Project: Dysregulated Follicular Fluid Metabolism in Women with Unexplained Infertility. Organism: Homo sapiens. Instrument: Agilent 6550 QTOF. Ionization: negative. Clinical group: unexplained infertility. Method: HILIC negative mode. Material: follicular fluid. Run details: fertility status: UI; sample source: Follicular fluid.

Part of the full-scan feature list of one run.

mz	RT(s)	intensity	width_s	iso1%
297.1024	1036	3.0e2	19	-
354.9949	1038	6.9e2	24	-
375.9019	1038	6.1e2	29	-
125.0242	1039	8.0e2	38	-
183.9130	1039	5.8e2	28	-
216.8088	1039	4.8e2	7	-
203.8319	1040	7.5e2	62	-
154.9593	1040	6.6e2	7	-
151.9198	1040	3.6e2	6	-
304.0558	1041	5.3e2	17	-
253.0215	1041	3.6e2	22	-
203.8014	1042	7.7e2	9	-
208.9142	1042	6.1e2	13	-
110.9073	1042	5.5e2	17	-
185.8766	1042	4.6e2	18	-
123.0096	1042	4.0e2	14	-
126.9038	1042	3.0e2	21	-
299.9531	1043	9.0e2	66	-
136.8704	1043	7.1e2	10	-
218.8099	1043	5.7e2	12	-
263.8907	1043	4.5e2	19	-
122.0249	1043	4.1e2	7	-
204.0839	1044	4.4e2	11	-
202.8285	1044	4.3e2	13	-
193.0537	1045	8.2e2	36	-
198.8914	1045	4.8e2	17	-
261.8930	1048	7.2e2	71	-
158.9779	1051	9.8e2	43	-
158.8928	1051	5.4e2	22	-
232.9261	1051	4.2e2	11	-
372.9088	1051	3.7e2	15	-
148.9496	1052	6.0e2	58	-
172.9583	1054	6.0e2	20	-
315.8342	1054	4.1e2	12	-
127.0391	1054	3.7e2	10	-
142.0656	1054	3.5e2	7	-
180.9740	1055	8.3e2	29	-
177.0379	1055	7.4e2	15	-
262.7805	1055	6.3e2	21	-
134.9891	1055	2.6e2	13	-
274.0507	1056	3.8e2	15	-
214.9271	1057	3.9e2	11	-
220.9288	1057	3.3e2	10	-
248.0434	1059	7.8e2	54	-
322.7410	1062	2.8e2	14	-
258.9211	1063	1.0e3	38	-
170.9889	1063	4.3e2	14	-
175.9601	1063	3.6e2	23	-
270.9647	1064	5.9e2	50	-
208.9144	1064	5.4e2	19	-
345.0888	1064	5.2e2	40	-
118.0294	1065	1.2e3	35	-
154.9583	1065	1.0e3	8	-
337.9266	1066	9.6e2	81	-
218.8081	1066	7.4e2	73	-
216.8071	1066	4.7e2	16	-
299.8244	1066	3.7e2	13	-
339.0177	1067	4.9e2	11	-
356.9910	1067	4.8e2	94	-
134.8933	1068	1.0e3	46	-
263.8526	1068	8.5e2	61	-
185.8753	1068	6.9e2	46	-
220.9274	1068	6.1e2	15	-
143.8652	1068	4.7e2	7	-
137.0233	1068	3.8e2	24	-
198.8925	1068	3.8e2	23	-
113.0222	1068	3.6e2	26	-
150.8875	1071	6.1e2	52	-
114.9876	1071	3.2e2	19	-
313.8827	1071	3.0e2	15	-
201.8338	1074	1.0e3	106	-
172.9575	1074	9.4e2	30	-
110.9082	1074	5.5e2	21	-
158.8933	1074	4.9e2	18	-
343.8276	1074	3.9e2	10	-
138.9203	1075	6.1e2	63	-
284.9456	1076	5.0e2	17	-
263.8899	1076	4.0e2	21	-
331.9207	1076	4.0e2	23	-
296.9077	1077	1.0e3	47	-
134.9881	1077	5.3e2	24	-
182.8815	1077	4.9e2	58	-
183.9145	1077	4.9e2	12	-
116.9276	1078	1.1e3	112	-
129.8922	1078	7.7e2	39	-
268.9660	1078	7.3e2	49	-
216.8101	1078	4.0e2	12	-
258.7691	1079	8.0e2	15	-
146.9396	1079	4.5e2	11	-
332.9182	1079	4.1e2	27	-
146.9616	1079	3.5e2	12	-
154.9547	1080	1.1e3	11	-
270.9108	1080	5.4e2	42	-
171.0195	1082	4.7e2	37	-
123.0096	1086	6.2e2	30	-
206.9711	1086	3.2e2	12	-
257.0696	1087	9.2e2	52	-
121.0293	1087	6.1e2	73	-
237.0903	1087	3.4e2	19	-
257.9253	1087	3.1e2	9	-
208.8455	1087	2.8e2	18	-
310.8812	1088	4.4e2	31	-
150.9476	1088	4.0e2	26	-
406.9022	1089	8.3e2	85	-
218.9313	1089	6.0e2	21	-
155.9109	1089	3.8e2	17	-
167.8314	1089	3.0e2	12	-
336.9323	1089	2.6e2	14	-
356.9199	1090	8.4e2	64	-
208.9134	1090	6.3e2	15	-
210.9123	1090	5.8e2	19	-
115.9208	1090	4.4e2	24	-
202.8052	1090	4.4e2	14	-
210.8421	1090	3.8e2	23	-
118.0294	1091	1.1e3	85	-
114.9886	1091	3.3e2	5	-
171.0217	1092	4.7e2	11	-
346.8904	1094	8.3e2	76	-
143.8872	1094	8.0e2	86	-
158.9795	1094	7.7e2	14	-
172.9259	1094	4.9e2	43	-
136.8911	1094	3.8e2	19	-
246.9229	1097	8.3e2	12	-
150.9824	1097	7.3e2	41	-
232.9306	1097	6.5e2	8	-
127.0035	1097	5.3e2	91	-
214.9256	1097	4.9e2	45	-
111.0091	1097	4.8e2	13	-
280.9378	1098	1.1e3	82	-
140.9177	1098	8.3e2	94	-
143.8666	1098	4.8e2	22	-
182.8820	1098	4.2e2	37	-
140.9549	1098	4.1e2	7	-
281.0283	1099	4.7e2	11	-
216.8079	1099	4.5e2	23	-
268.9675	1100	6.3e2	29	-
136.8651	1100	6.1e2	39	-
345.0900	1100	3.6e2	24	-
260.7861	1101	9.6e2	60	-
258.9207	1101	8.8e2	34	-
202.9192	1101	5.0e2	42	-
272.9066	1101	4.0e2	26	-
122.0242	1101	3.7e2	42	-
206.9708	1101	3.0e2	6	-
246.9265	1102	1.3e3	75	-
141.8693	1102	8.2e2	63	-
292.8944	1102	5.5e2	13	-
348.8875	1102	4.8e2	48	-
151.9198	1102	4.4e2	54	-
104.9587	1102	3.7e2	10	-
183.9132	1102	3.6e2	15	-
131.8894	1103	9.6e2	79	-
170.9460	1103	6.7e2	35	-
250.9038	1103	6.3e2	28	-
315.8342	1103	5.8e2	70	-
158.9532	1103	5.6e2	34	-
127.0397	1103	5.3e2	23	-
325.0193	1103	3.9e2	6	-
206.8218	1104	6.4e2	92	-
263.8868	1104	3.2e2	17	-
270.9104	1106	7.5e2	44	-
339.0139	1106	3.6e2	36	-
116.0493	1109	9.0e2	29	-
283.2643	1109	5.8e2	10	-
375.9014	1109	5.1e2	28	-
202.8284	1110	8.6e2	82	-
172.9280	1110	6.8e2	47	-
208.9352	1110	4.4e2	11	-
258.7651	1111	9.7e2	53	-
150.8866	1111	9.0e2	52	-
148.9490	1111	6.2e2	80	-
250.9012	1111	4.9e2	11	-
255.2332	1111	4.5e2	14	-
204.8248	1112	1.2e3	73	-
156.9558	1112	9.7e2	4	-
268.7994	1112	9.1e2	71	-
143.8844	1112	7.3e2	9	-
320.7430	1112	6.6e2	65	-
270.9612	1112	5.4e2	15	-
298.9028	1112	5.2e2	14	-
182.9875	1112	4.7e2	15	-
314.7261	1112	3.6e2	31	-
180.9739	1113	9.2e2	27	-
170.9861	1113	5.1e2	45	-
247.0989	1113	4.6e2	36	-
266.7913	1113	4.6e2	6	-
134.9863	1113	4.5e2	21	-
155.9107	1113	4.0e2	13	-
220.9861	1113	3.3e2	15	-
234.9318	1114	1.2e3	85	-
150.9827	1114	8.2e2	39	-
158.9770	1114	8.1e2	36	-
214.9273	1114	4.7e2	19	-
202.9602	1114	3.5e2	9	-
232.9251	1115	5.9e2	9	-
313.8798	1115	5.2e2	63	-
341.8301	1115	4.8e2	45	-
296.9085	1118	1.2e3	51	-
284.9453	1118	4.5e2	16	-
250.8987	1118	4.3e2	9	-
